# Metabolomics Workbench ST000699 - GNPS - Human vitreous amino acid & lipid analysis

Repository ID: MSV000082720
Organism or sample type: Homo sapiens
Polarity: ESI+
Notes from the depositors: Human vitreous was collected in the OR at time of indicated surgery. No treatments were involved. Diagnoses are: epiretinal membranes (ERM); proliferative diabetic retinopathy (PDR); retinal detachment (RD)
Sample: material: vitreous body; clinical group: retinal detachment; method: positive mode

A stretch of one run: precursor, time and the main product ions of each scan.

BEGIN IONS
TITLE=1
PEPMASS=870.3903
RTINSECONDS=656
579.5331 10
580.5367 58
581.5403 100
582.5437 75
END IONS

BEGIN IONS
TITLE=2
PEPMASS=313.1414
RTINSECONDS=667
62.9833 5
91.0554 79
105.0287 10
149.0233 100
187.0303 6
205.0847 16
226.9883 20
239.0715 6
253.0777 5
269.0327 14
271.9397 15
289.9546 8
296.2319 8
313.1445 41
END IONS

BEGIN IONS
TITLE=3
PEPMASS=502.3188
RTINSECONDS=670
57.0747 10
88.1127 67
127.1092 4
141.1301 6
313.2360 13
327.2483 62
341.1969 15
341.2329 57
341.2697 40
355.2766 14
467.4057 16
485.3378 10
485.3561 4
502.3132 100
END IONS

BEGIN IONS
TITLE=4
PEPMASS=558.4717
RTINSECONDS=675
59.0662 5
88.1125 100
327.2579 11
341.2662 5
355.2861 42
369.2628 27
369.3553 4
383.3058 6
383.3188 5
397.2855 12
397.3080 7
397.3348 5
523.4625 6
541.4020 7
END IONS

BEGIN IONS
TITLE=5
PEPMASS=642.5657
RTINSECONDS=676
88.1125 27
102.1298 5
341.3026 56
453.3893 6
478.1926 5
478.2050 7
481.4329 7
582.2743 6
607.5627 100
625.1516 4
625.4975 4
642.5626 85
END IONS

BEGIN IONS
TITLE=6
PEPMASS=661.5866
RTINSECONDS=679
129.1096 1
293.2439 7
369.3540 1
579.4678 2
601.1989 4
601.2646 2
661.5893 100
END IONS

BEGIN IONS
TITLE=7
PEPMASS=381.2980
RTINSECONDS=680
88.1102 3
102.1287 7
103.1338 2
226.9830 3
238.9348 5
260.9566 9
278.9736 4
279.0856 2
280.0993 8
295.9578 2
298.9477 10
299.1252 5
339.9729 3
381.2954 100
END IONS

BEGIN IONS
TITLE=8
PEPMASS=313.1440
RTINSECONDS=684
91.0546 80
104.9903 4
105.0276 12
149.0231 100
187.0278 6
205.0844 19
226.9885 23
239.0671 5
269.0331 14
271.9400 23
289.9487 5
313.1459 41
END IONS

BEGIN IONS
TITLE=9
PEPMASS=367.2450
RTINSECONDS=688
88.1132 12
89.1153 4
202.0476 4
220.9714 16
263.0178 25
265.0401 3
265.9905 8
279.0945 6
280.0963 32
280.9226 3
281.0256 3
306.9994 5
307.0717 4
367.2460 100
END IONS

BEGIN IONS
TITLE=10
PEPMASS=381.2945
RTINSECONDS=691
98.9756 3
102.1287 4
174.9380 2
260.8648 2
260.9550 15
278.9653 5
278.9810 3
280.0836 3
302.8914 2
320.9272 11
320.9576 12
336.9846 2
338.9448 3
381.2958 100
END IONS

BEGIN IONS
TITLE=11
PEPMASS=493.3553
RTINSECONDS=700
102.1284 100
103.1316 29
327.2524 6
349.2341 5
493.3486 87
END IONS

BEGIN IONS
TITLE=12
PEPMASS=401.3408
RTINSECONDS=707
59.0641 10
88.1130 41
89.1157 17
98.9768 6
280.9318 38
296.9548 17
298.9421 14
316.9571 9
340.9243 6
340.9667 29
341.0938 16
358.9879 4
383.3206 21
401.3391 100
END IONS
